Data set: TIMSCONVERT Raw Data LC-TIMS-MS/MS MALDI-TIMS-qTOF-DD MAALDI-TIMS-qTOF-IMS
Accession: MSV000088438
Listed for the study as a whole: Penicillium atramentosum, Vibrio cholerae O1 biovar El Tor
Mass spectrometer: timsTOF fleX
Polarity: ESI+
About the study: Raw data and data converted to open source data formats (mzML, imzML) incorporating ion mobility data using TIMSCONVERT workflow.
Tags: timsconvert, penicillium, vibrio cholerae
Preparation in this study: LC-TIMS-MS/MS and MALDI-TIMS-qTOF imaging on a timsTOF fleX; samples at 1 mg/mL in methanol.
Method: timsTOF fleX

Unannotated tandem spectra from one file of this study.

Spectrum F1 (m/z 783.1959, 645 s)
ms2:
  - [101.0613, 29]
  - [101.0629, 27]
  - [101.0963, 37]
  - [101.0979, 86]
  - [101.0994, 100]
  - [103.0745, 32]
  - [103.0777, 40]
  - [129.0939, 20]
  - [131.1091, 35]
  - [133.0870, 28]
  - [133.0888, 62]
  - [133.0907, 27]
  - [145.1226, 56]
  - [145.1245, 22]
  - [145.1264, 44]
  - [146.1275, 20]
  - [161.1186, 30]
  - [189.1508, 29]
  - [203.1674, 21]
  - [212.1551, 18]
  - [235.1541, 19]
  - [279.1855, 18]
  - [285.7161, 34]
  - [373.7747, 31]
  - [396.7215, 20]
  - [498.3276, 19]
  - [600.4153, 19]
  - [781.1406, 19]

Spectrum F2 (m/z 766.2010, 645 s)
ms2:
  - [99.0821, 32]
  - [101.0597, 23]
  - [101.0979, 54]
  - [103.0761, 74]
  - [103.0777, 42]
  - [103.0793, 23]
  - [109.0765, 28]
  - [117.0894, 24]
  - [117.0928, 23]
  - [131.1109, 27]
  - [133.0870, 39]
  - [133.0888, 60]
  - [133.0907, 26]
  - [133.0925, 24]
  - [145.1226, 24]
  - [145.1245, 100]
  - [145.1264, 32]
  - [278.7104, 28]
  - [279.2119, 24]
  - [285.7161, 39]
  - [330.2188, 27]
  - [330.2475, 33]
  - [330.7388, 24]
  - [339.2303, 29]
  - [347.2227, 24]
  - [377.9258, 24]
  - [498.3558, 23]
  - [571.7328, 24]

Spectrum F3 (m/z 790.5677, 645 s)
ms2:
  - [97.0649, 31]
  - [101.0963, 39]
  - [101.0979, 100]
  - [101.0994, 79]
  - [102.0678, 44]
  - [103.0745, 44]
  - [103.0777, 46]
  - [103.0809, 40]
  - [117.0945, 37]
  - [140.0973, 40]
  - [143.1098, 36]
  - [145.1226, 77]
  - [145.1264, 34]
  - [147.1034, 53]
  - [151.0879, 45]
  - [203.1719, 32]
  - [335.2430, 32]
  - [460.3365, 37]
  - [506.8584, 49]
  - [606.3816, 41]
  - [760.7731, 32]
  - [773.8658, 39]
  - [777.1663, 34]
  - [781.2157, 36]
  - [782.8641, 37]
  - [783.1957, 35]
  - [790.5720, 74]
  - [790.5764, 78]

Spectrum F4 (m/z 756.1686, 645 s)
ms2:
  - [99.0821, 28]
  - [101.0581, 31]
  - [101.0597, 37]
  - [101.0613, 38]
  - [101.0963, 34]
  - [103.0793, 25]
  - [116.0844, 35]
  - [133.0870, 45]
  - [145.1245, 100]
  - [146.1275, 24]
  - [147.1053, 47]
  - [187.1350, 27]
  - [203.1651, 32]
  - [249.1746, 31]
  - [269.7012, 32]
  - [270.1919, 25]
  - [336.7551, 26]
  - [343.2412, 27]
  - [350.2475, 26]
  - [351.9323, 25]
  - [354.2335, 37]
  - [394.7818, 24]
  - [416.8051, 27]
  - [416.8083, 24]
  - [482.8261, 26]
  - [752.1933, 49]
  - [754.1840, 23]
  - [754.5008, 26]

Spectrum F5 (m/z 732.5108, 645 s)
ms2:
  - [97.0680, 42]
  - [101.0979, 100]
  - [103.0761, 61]
  - [103.0777, 52]
  - [117.0962, 27]
  - [131.1073, 52]
  - [131.1091, 37]
  - [133.0870, 62]
  - [133.0888, 27]
  - [145.1264, 44]
  - [182.1256, 35]
  - [189.1508, 33]
  - [269.8673, 31]
  - [285.7188, 29]
  - [308.2083, 32]
  - [310.2090, 27]
  - [344.2315, 33]
  - [357.2647, 27]
  - [386.9495, 29]
  - [404.2956, 30]
  - [415.2870, 41]
  - [427.2746, 32]
  - [488.5236, 32]
  - [564.3884, 29]
  - [693.4600, 27]
  - [695.9883, 31]
  - [702.4987, 28]
  - [730.2307, 32]

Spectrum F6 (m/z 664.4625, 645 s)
ms2:
  - [101.0963, 42]
  - [101.0979, 93]
  - [145.1245, 33]
  - [145.1264, 59]
  - [145.1321, 35]
  - [147.1034, 34]
  - [177.1147, 50]
  - [208.1393, 100]
  - [215.1509, 39]
  - [252.1619, 43]
  - [263.1677, 46]
  - [263.1882, 42]
  - [264.2069, 36]
  - [277.1850, 36]
  - [295.2039, 49]
  - [300.8784, 42]
  - [326.2165, 42]
  - [336.7377, 34]
  - [351.2507, 33]
  - [365.7677, 37]
  - [374.2545, 35]
  - [385.2417, 40]
  - [415.0551, 35]
  - [448.8073, 43]
  - [471.3187, 35]
  - [513.3648, 37]
  - [572.4019, 37]
  - [661.7021, 34]

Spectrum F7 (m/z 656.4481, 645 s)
ms2:
  - [101.0963, 69]
  - [101.0979, 85]
  - [101.0994, 47]
  - [103.0777, 47]
  - [107.0706, 57]
  - [117.0928, 54]
  - [133.0852, 32]
  - [133.0870, 99]
  - [133.0888, 37]
  - [145.1245, 52]
  - [145.1264, 100]
  - [146.1275, 32]
  - [191.1316, 34]
  - [203.1651, 26]
  - [228.1576, 28]
  - [237.1624, 35]
  - [278.1725, 27]
  - [307.9004, 28]
  - [343.7596, 31]
  - [356.8825, 42]
  - [359.9011, 31]
  - [382.7335, 27]
  - [421.2951, 29]
  - [422.8047, 28]
  - [444.5457, 31]
  - [446.8176, 27]
  - [654.6802, 28]
  - [656.4443, 26]

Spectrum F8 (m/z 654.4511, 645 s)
ms2:
  - [101.0979, 100]
  - [103.0761, 49]
  - [103.0777, 65]
  - [117.0928, 33]
  - [118.0953, 32]
  - [129.0921, 26]
  - [131.1073, 43]
  - [133.0870, 49]
  - [133.0888, 40]
  - [145.1245, 73]
  - [191.1294, 29]
  - [205.1476, 54]
  - [239.1475, 25]
  - [316.8995, 30]
  - [333.2496, 25]
  - [358.9124, 26]
  - [370.7440, 30]
  - [376.2473, 59]
  - [382.9190, 34]
  - [406.9467, 31]
  - [406.9499, 24]
  - [415.7927, 24]
  - [423.2955, 25]
  - [435.0414, 33]
  - [436.3145, 28]
  - [446.5371, 34]
  - [448.8140, 24]
  - [620.4320, 32]

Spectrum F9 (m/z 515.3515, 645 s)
ms2:
  - [99.0491, 29]
  - [99.1167, 27]
  - [102.0950, 28]
  - [133.0870, 30]
  - [133.1052, 45]
  - [153.0522, 29]
  - [153.0561, 28]
  - [161.0985, 39]
  - [169.1926, 39]
  - [189.0921, 57]
  - [207.1033, 46]
  - [235.1008, 28]
  - [291.1723, 28]
  - [295.1958, 27]
  - [309.1662, 63]
  - [309.1745, 78]
  - [323.1867, 26]
  - [365.2360, 100]
  - [383.2437, 31]
  - [383.2499, 35]
  - [425.2518, 30]
  - [425.2713, 45]
  - [426.2561, 40]
  - [435.3677, 30]
  - [439.3036, 27]
  - [439.3069, 77]
  - [439.3102, 51]
  - [440.3144, 45]

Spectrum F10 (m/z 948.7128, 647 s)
ms2:
  - [97.0664, 2]
  - [99.0821, 100]
  - [100.0835, 4]
  - [100.0867, 6]
  - [101.0979, 11]
  - [115.0769, 8]
  - [117.0928, 14]
  - [157.1259, 34]
  - [158.1278, 4]
  - [175.1350, 3]
  - [946.7090, 2]

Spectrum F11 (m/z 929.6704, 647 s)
ms2:
  - [99.0790, 27]
  - [99.0805, 65]
  - [99.0821, 45]
  - [99.0853, 13]
  - [100.0835, 22]
  - [101.0947, 12]
  - [101.0963, 28]
  - [115.0769, 13]
  - [115.0786, 24]
  - [117.0962, 13]
  - [118.0970, 17]
  - [129.0903, 13]
  - [145.1264, 12]
  - [157.1219, 33]
  - [157.1239, 84]
  - [157.1259, 100]
  - [157.1278, 13]
  - [175.1350, 16]
  - [177.1189, 14]
  - [215.1579, 20]
  - [215.1671, 32]
  - [233.1736, 16]
  - [273.2083, 32]
  - [274.2174, 17]
  - [331.2534, 20]
  - [701.3641, 12]
  - [929.6713, 14]
  - [929.6809, 18]

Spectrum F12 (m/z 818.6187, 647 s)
ms2:
  - [99.1199, 15]
  - [100.1214, 20]
  - [111.1176, 24]
  - [113.1340, 27]
  - [125.1352, 19]
  - [133.0834, 29]
  - [133.0870, 37]
  - [133.0888, 24]
  - [133.0907, 41]
  - [142.0983, 20]
  - [159.1070, 22]
  - [175.0953, 63]
  - [177.1126, 30]
  - [577.1224, 15]
  - [602.2870, 16]
  - [689.3713, 16]
  - [693.3602, 16]
  - [771.4586, 19]
  - [777.4307, 17]
  - [785.3864, 18]
  - [801.6028, 18]
  - [816.4535, 21]
  - [816.8644, 16]
  - [818.6088, 21]
  - [818.6133, 39]
  - [818.6178, 73]
  - [818.6223, 36]
  - [818.6268, 100]

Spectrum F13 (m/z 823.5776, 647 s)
ms2:
  - [99.0821, 23]
  - [133.0907, 23]
  - [147.1053, 17]
  - [363.2003, 20]
  - [470.1496, 13]
  - [507.3566, 22]
  - [622.2795, 25]
  - [662.9547, 8]
  - [692.2454, 9]
  - [722.3860, 10]
  - [750.4131, 12]
  - [751.4091, 4]
  - [751.4307, 10]
  - [764.4650, 9]
  - [766.4761, 8]
  - [783.3638, 15]
  - [821.4688, 17]
  - [821.4959, 7]
  - [823.5717, 14]
  - [823.5762, 100]
  - [823.5807, 57]

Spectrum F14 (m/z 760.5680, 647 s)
ms2:
  - [109.1012, 20]
  - [115.0803, 17]
  - [133.0888, 35]
  - [133.0907, 24]
  - [194.0791, 19]
  - [250.1684, 28]
  - [283.2666, 28]
  - [283.2692, 18]
  - [283.2719, 14]
  - [284.2621, 18]
  - [284.2675, 34]
  - [284.2755, 18]
  - [285.2702, 14]
  - [298.1736, 22]
  - [327.2963, 16]
  - [423.2565, 16]
  - [432.3855, 13]
  - [595.2764, 15]
  - [685.3691, 22]
  - [725.3452, 12]
  - [742.5336, 15]
  - [758.5474, 21]
  - [758.5561, 68]
  - [758.5648, 77]
  - [758.5692, 100]
  - [758.5735, 18]
  - [758.5909, 14]
  - [760.5769, 29]

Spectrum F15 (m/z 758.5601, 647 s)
ms2:
  - [109.1029, 8]
  - [133.0888, 10]
  - [177.1147, 8]
  - [283.1815, 5]
  - [283.2666, 32]
  - [283.2719, 13]
  - [284.2701, 8]
  - [308.9050, 2]
  - [552.2867, 1]
  - [605.3703, 7]
  - [680.8547, 1]
  - [684.2277, 3]
  - [741.1348, 1]
  - [741.5349, 18]
  - [742.5422, 8]
  - [758.5604, 100]

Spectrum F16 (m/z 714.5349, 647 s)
ms2:
  - [95.0899, 3]
  - [109.1045, 2]
  - [117.0911, 3]
  - [133.0888, 12]
  - [135.0999, 3]
  - [177.1147, 4]
  - [283.2666, 24]
  - [284.2701, 8]
  - [327.2963, 2]
  - [415.3707, 2]
  - [547.4250, 2]
  - [564.3134, 1]
  - [591.4501, 1]
  - [636.4879, 1]
  - [639.3377, 2]
  - [697.5192, 6]
  - [697.5400, 1]
  - [698.5170, 7]
  - [699.5156, 1]
  - [712.5659, 1]
  - [714.5414, 100]

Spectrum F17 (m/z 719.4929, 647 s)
ms2:
  - [111.1176, 5]
  - [163.1145, 1]
  - [283.2639, 9]
  - [545.3195, 4]
  - [553.2712, 2]
  - [589.3038, 3]
  - [595.3304, 1]
  - [595.4384, 2]
  - [670.4052, 4]
  - [717.3829, 2]
  - [717.5437, 2]
  - [719.4838, 14]
  - [719.4880, 25]
  - [719.4922, 100]
  - [719.4965, 43]
  - [719.5007, 77]

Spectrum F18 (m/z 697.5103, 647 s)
ms2:
  - [131.0693, 8]
  - [131.0729, 9]
  - [133.0852, 11]
  - [133.0870, 12]
  - [133.0888, 20]
  - [133.0907, 12]
  - [177.1147, 14]
  - [221.1398, 8]
  - [283.2613, 28]
  - [283.2639, 75]
  - [283.2666, 100]
  - [283.2692, 32]
  - [284.2648, 14]
  - [284.2675, 8]
  - [284.2701, 26]
  - [284.2728, 24]
  - [285.2728, 18]
  - [327.2934, 8]
  - [399.2435, 9]
  - [415.3546, 15]
  - [565.3987, 8]
  - [591.4463, 8]
  - [607.3821, 11]
  - [697.5025, 10]
  - [697.5067, 32]
  - [697.5108, 49]
  - [697.5150, 46]
  - [697.5192, 38]

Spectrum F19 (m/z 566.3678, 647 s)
ms2:
  - [103.0793, 37]
  - [158.0960, 43]
  - [188.1112, 44]
  - [214.0860, 69]
  - [214.0929, 36]
  - [215.0883, 40]
  - [260.0902, 49]
  - [306.0952, 37]
  - [306.1007, 100]
  - [306.1035, 53]
  - [306.1062, 37]
  - [362.1440, 39]
  - [362.1590, 40]
  - [362.1620, 57]
  - [362.1650, 64]
  - [362.1680, 86]
  - [363.1611, 98]
  - [380.1718, 43]
  - [390.2328, 51]
  - [432.2837, 36]
  - [436.2320, 93]
  - [436.2386, 45]
  - [464.2950, 37]
  - [464.3018, 100]
  - [492.2961, 72]
  - [492.2996, 36]
  - [492.3486, 38]
  - [493.2923, 40]

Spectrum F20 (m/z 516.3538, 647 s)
ms2:
  - [99.0444, 36]
  - [133.1016, 37]
  - [133.1034, 31]
  - [149.0977, 52]
  - [149.0996, 34]
  - [189.0943, 41]
  - [189.0965, 27]
  - [193.0524, 32]
  - [207.1055, 36]
  - [235.0983, 41]
  - [249.1147, 28]
  - [291.1642, 38]
  - [295.1225, 45]
  - [309.1717, 32]
  - [365.2390, 47]
  - [369.2607, 43]
  - [383.2468, 41]
  - [383.2499, 28]
  - [397.2787, 28]
  - [425.2550, 100]
  - [426.2463, 41]
  - [427.2681, 49]
  - [427.2713, 29]
  - [435.3644, 41]
  - [435.3710, 47]
  - [439.3036, 68]
  - [439.3102, 30]
  - [468.3011, 43]

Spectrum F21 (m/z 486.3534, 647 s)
ms2:
  - [97.1022, 4]
  - [107.0264, 22]
  - [109.0220, 3]
  - [133.0870, 3]
  - [151.0529, 9]
  - [153.0503, 3]
  - [177.1147, 2]
  - [195.0821, 11]
  - [213.2221, 5]
  - [239.1059, 6]
  - [241.1040, 2]
  - [257.2462, 3]
  - [257.2513, 19]
  - [301.1416, 24]
  - [301.1471, 21]
  - [301.2787, 8]
  - [302.1488, 4]
  - [303.1468, 2]
  - [469.3344, 41]
  - [470.3346, 7]
  - [471.3325, 4]
  - [486.3570, 100]

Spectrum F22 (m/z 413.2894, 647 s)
ms2:
  - [97.0306, 7]
  - [107.0509, 13]
  - [107.0869, 84]
  - [107.0886, 36]
  - [108.0884, 10]
  - [108.0901, 12]
  - [108.0917, 12]
  - [109.0666, 12]
  - [109.1029, 13]
  - [111.0443, 11]
  - [111.0460, 30]
  - [111.0477, 10]
  - [119.0590, 9]
  - [125.1016, 9]
  - [135.0797, 10]
  - [135.0834, 39]
  - [136.0862, 8]
  - [163.0782, 18]
  - [181.0842, 7]
  - [181.0885, 15]
  - [181.0906, 16]
  - [209.0819, 100]
  - [209.0842, 31]
  - [238.1515, 7]
  - [283.1549, 10]
  - [283.1575, 20]
  - [283.1602, 13]
  - [312.2274, 18]

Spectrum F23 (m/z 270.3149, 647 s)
ms2:
  - [186.2217, 4]
  - [270.3166, 100]

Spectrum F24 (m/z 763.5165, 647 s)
ms2:
  - [165.0984, 28]
  - [194.1496, 18]
  - [555.2766, 19]
  - [763.5172, 100]

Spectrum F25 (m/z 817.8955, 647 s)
ms2:
  - [101.0597, 35]
  - [101.0613, 73]
  - [101.0979, 38]
  - [101.0994, 30]
  - [102.0694, 30]
  - [102.0998, 25]
  - [103.0745, 24]
  - [103.0761, 100]
  - [109.0765, 23]
  - [124.0820, 24]
  - [131.1091, 32]
  - [133.0870, 73]
  - [147.1015, 32]
  - [147.1034, 29]
  - [147.1073, 60]
  - [177.1147, 30]
  - [230.1574, 25]
  - [277.1982, 33]
  - [279.6980, 24]
  - [288.1976, 25]
  - [292.1708, 25]
  - [440.2945, 23]
  - [465.9888, 24]
  - [478.6752, 25]
  - [579.3910, 24]
  - [610.0919, 24]
  - [621.0895, 26]
  - [663.4512, 23]

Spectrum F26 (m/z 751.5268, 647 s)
ms2:
  - [99.0805, 24]
  - [101.0597, 33]
  - [101.0963, 25]
  - [101.0979, 72]
  - [105.0930, 26]
  - [105.0946, 28]
  - [110.0789, 26]
  - [129.0921, 24]
  - [131.1073, 47]
  - [133.0870, 100]
  - [133.0888, 32]
  - [133.0907, 26]
  - [143.1079, 28]
  - [145.1226, 31]
  - [145.1245, 36]
  - [147.1053, 41]
  - [161.1206, 42]
  - [189.1530, 26]
  - [203.1651, 33]
  - [203.1696, 28]
  - [285.2034, 24]
  - [321.7423, 27]
  - [333.8470, 27]
  - [338.2415, 27]
  - [348.2894, 23]
  - [369.2485, 25]
  - [491.0031, 25]
  - [523.3776, 23]

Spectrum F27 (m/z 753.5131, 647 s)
ms2:
  - [101.0597, 28]
  - [101.0613, 28]
  - [101.0963, 56]
  - [101.0979, 60]
  - [103.0761, 59]
  - [103.0777, 100]
  - [117.0928, 32]
  - [131.0729, 38]
  - [133.0870, 60]
  - [133.0888, 26]
  - [145.1207, 36]
  - [145.1226, 40]
  - [145.1245, 80]
  - [145.1283, 31]
  - [147.1053, 26]
  - [177.1147, 25]
  - [189.1508, 34]
  - [191.1337, 29]
  - [205.1476, 25]
  - [249.1721, 34]
  - [264.2069, 40]
  - [292.7221, 35]
  - [314.7343, 25]
  - [324.8964, 25]
  - [337.2250, 29]
  - [467.0401, 26]
  - [750.7335, 29]
  - [751.8553, 37]

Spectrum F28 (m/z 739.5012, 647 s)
ms2:
  - [101.0597, 36]
  - [101.0979, 82]
  - [101.1010, 61]
  - [102.0998, 44]
  - [103.0761, 59]
  - [103.0777, 61]
  - [117.0911, 48]
  - [133.0870, 68]
  - [133.0888, 58]
  - [145.1226, 100]
  - [145.1245, 95]
  - [145.1264, 42]
  - [145.1302, 55]
  - [147.1034, 43]
  - [161.1206, 69]
  - [231.1270, 44]
  - [276.1704, 39]
  - [300.7331, 42]
  - [318.2061, 53]
  - [324.2444, 36]
  - [364.2461, 44]
  - [377.7508, 45]
  - [400.7795, 46]
  - [489.6699, 44]
  - [507.6877, 41]
  - [629.1377, 41]
  - [734.7471, 41]
  - [737.5082, 41]

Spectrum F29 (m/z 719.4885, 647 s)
ms2:
  - [101.0613, 77]
  - [101.0963, 84]
  - [101.0979, 75]
  - [103.0761, 95]
  - [117.0928, 35]
  - [131.0729, 35]
  - [131.0874, 37]
  - [131.1109, 33]
  - [133.0852, 76]
  - [133.0870, 100]
  - [133.0888, 33]
  - [143.1079, 30]
  - [145.1226, 48]
  - [145.1245, 75]
  - [145.1264, 38]
  - [147.1034, 37]
  - [147.1053, 31]
  - [189.1552, 52]
  - [191.1294, 33]
  - [205.1453, 32]
  - [275.1708, 32]
  - [310.2062, 32]
  - [326.8761, 32]
  - [354.2365, 30]
  - [366.2363, 35]
  - [409.7856, 30]
  - [466.3198, 33]
  - [717.9882, 32]

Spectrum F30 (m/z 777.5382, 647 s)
ms2:
  - [99.1183, 18]
  - [101.0979, 12]
  - [111.0743, 24]
  - [111.1209, 15]
  - [113.1340, 11]
  - [124.0803, 16]
  - [124.0820, 18]
  - [125.1334, 9]
  - [131.0729, 19]
  - [133.0852, 31]
  - [133.0870, 29]
  - [133.0888, 27]
  - [133.0907, 9]
  - [142.0964, 15]
  - [147.1053, 9]
  - [177.1168, 10]
  - [187.1155, 23]
  - [221.1375, 14]
  - [309.1967, 9]
  - [314.2326, 17]
  - [438.8169, 13]
  - [547.8947, 13]
  - [717.5225, 9]
  - [753.8672, 10]
  - [771.6912, 17]
  - [777.5408, 44]
  - [777.5452, 100]
  - [777.5496, 47]
